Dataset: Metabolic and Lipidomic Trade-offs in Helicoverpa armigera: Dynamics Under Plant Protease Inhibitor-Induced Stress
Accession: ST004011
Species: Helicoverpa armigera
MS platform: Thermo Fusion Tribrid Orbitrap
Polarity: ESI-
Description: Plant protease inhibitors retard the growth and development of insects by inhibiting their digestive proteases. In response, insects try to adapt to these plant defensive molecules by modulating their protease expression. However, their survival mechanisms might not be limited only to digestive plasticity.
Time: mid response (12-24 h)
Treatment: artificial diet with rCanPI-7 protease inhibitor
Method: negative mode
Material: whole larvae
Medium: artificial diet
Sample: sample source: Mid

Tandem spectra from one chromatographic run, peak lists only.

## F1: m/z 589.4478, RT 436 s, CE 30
m/z (Th) | 112.9854 | 171.1018 | 180.9729 | 244.2806 | 248.9604 | 277.2168 | 293.2121 | 295.2278 | 311.2227 | 407.8509 | 422.1613 | 571.4385 | 589.4476
Relative | 100 | 5 | 23 | 4 | 28 | 8 | 8 | 20 | 20 | 4 | 4 | 8 | 53

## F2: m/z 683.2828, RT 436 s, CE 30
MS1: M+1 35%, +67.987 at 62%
m/z (Th) | 479.3201 | 479.3614 | 547.3082
Relative | 100 | 3 | 7

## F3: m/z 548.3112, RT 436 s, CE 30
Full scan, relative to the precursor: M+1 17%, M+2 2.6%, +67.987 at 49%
m/z (Th) | 479.3197 | 480.3235
Relative | 3 | 100

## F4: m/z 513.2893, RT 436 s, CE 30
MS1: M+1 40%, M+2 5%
m/z (Th) | 79.0799 | 92.8732 | 104.9539 | 112.9854 | 149.8626 | 158.0176 | 166.8100 | 178.0257 | 189.1962 | 235.7367 | 297.2796 | 354.6509 | 405.8636 | 500.2103 | 504.0814 | 513.2897
Relative | 5 | 5 | 34 | 14 | 5 | 6 | 6 | 6 | 6 | 7 | 61 | 6 | 8 | 6 | 6 | 100

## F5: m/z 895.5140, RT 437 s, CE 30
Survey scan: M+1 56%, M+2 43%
m/z (Th) | 127.9424 | 148.8076 | 148.8161 | 148.8234 | 148.8317 | 148.8402 | 148.8478 | 148.8556 | 148.8636 | 148.8704 | 149.0434 | 157.0732 | 202.9536 | 240.0181 | 268.8928 | 421.8777 | 463.1265 | 473.5349 | 599.3600 | 769.7488 | 883.2731
Relative | 17 | 23 | 35 | 47 | 100 | 48 | 40 | 20 | 23 | 20 | 16 | 15 | 20 | 18 | 17 | 19 | 19 | 18 | 24 | 19 | 19

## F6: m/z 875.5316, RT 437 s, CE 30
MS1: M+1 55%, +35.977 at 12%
m/z (Th) | 202.2050 | 205.1595 | 237.1131 | 277.1809 | 307.1551 | 320.7961 | 349.1656 | 355.1758 | 389.2335 | 397.1876 | 409.1859 | 437.2591 | 475.1310 | 479.2675 | 561.3600 | 567.3323 | 615.3539 | 656.0263 | 657.3647 | 669.3657 | 674.7615 | 829.0287 | 875.5294
Relative | 3 | 8 | 15 | 15 | 12 | 4 | 5 | 20 | 5 | 18 | 4 | 4 | 3 | 4 | 3 | 36 | 98 | 3 | 13 | 6 | 4 | 4 | 100

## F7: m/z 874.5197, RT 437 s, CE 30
m/z (Th) | 78.0400 | 150.8269 | 162.0856 | 237.8888 | 262.9445 | 322.7224 | 409.9262 | 566.3235 | 579.2288 | 874.5193
Relative | 3 | 4 | 4 | 4 | 4 | 4 | 6 | 4 | 4 | 100

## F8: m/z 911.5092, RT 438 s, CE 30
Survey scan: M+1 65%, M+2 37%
m/z (Th) | 81.0427 | 182.1215 | 234.9551 | 301.8248 | 320.2163 | 405.8103 | 530.2637 | 551.4606 | 615.3547 | 657.3621 | 682.6395 | 695.2380 | 730.0380 | 763.8884 | 875.5344
Relative | 17 | 20 | 25 | 20 | 21 | 19 | 22 | 20 | 56 | 18 | 17 | 18 | 20 | 18 | 100

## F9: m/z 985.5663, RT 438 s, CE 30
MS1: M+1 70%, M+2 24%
m/z (Th) | 213.2101 | 221.1543 | 274.7961 | 301.9552 | 395.2439 | 396.2453 | 407.0822 | 466.1276 | 492.3381 | 629.9506 | 647.3434 | 795.7975
Relative | 28 | 54 | 28 | 26 | 100 | 36 | 39 | 31 | 34 | 27 | 29 | 31

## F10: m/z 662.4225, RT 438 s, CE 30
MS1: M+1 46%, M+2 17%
m/z (Th) | 112.0746 | 148.8137 | 148.8196 | 148.8250 | 148.8308 | 148.8378 | 148.8432 | 148.8488 | 148.8546 | 199.0054 | 263.0627 | 280.2616 | 351.1293 | 381.1738 | 404.8299 | 460.5479 | 609.5173 | 617.0222
Relative | 11 | 22 | 23 | 17 | 60 | 22 | 25 | 25 | 22 | 12 | 12 | 15 | 12 | 100 | 12 | 13 | 13 | 14

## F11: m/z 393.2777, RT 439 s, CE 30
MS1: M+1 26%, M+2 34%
m/z (Th) | 84.1180 | 120.1225 | 204.9505 | 300.1631 | 312.0450 | 330.8397 | 361.2669
Relative | 82 | 77 | 100 | 86 | 97 | 96 | 100

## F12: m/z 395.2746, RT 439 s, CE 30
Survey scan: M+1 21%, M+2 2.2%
m/z (Th) | 108.8492 | 135.0658 | 145.1549 | 146.9383 | 161.0823 | 166.8861 | 174.9561 | 190.9286 | 205.1591 | 266.7216 | 277.1810 | 280.7252 | 325.0820 | 338.3976
Relative | 28 | 32 | 20 | 82 | 22 | 25 | 43 | 30 | 29 | 29 | 100 | 23 | 25 | 24
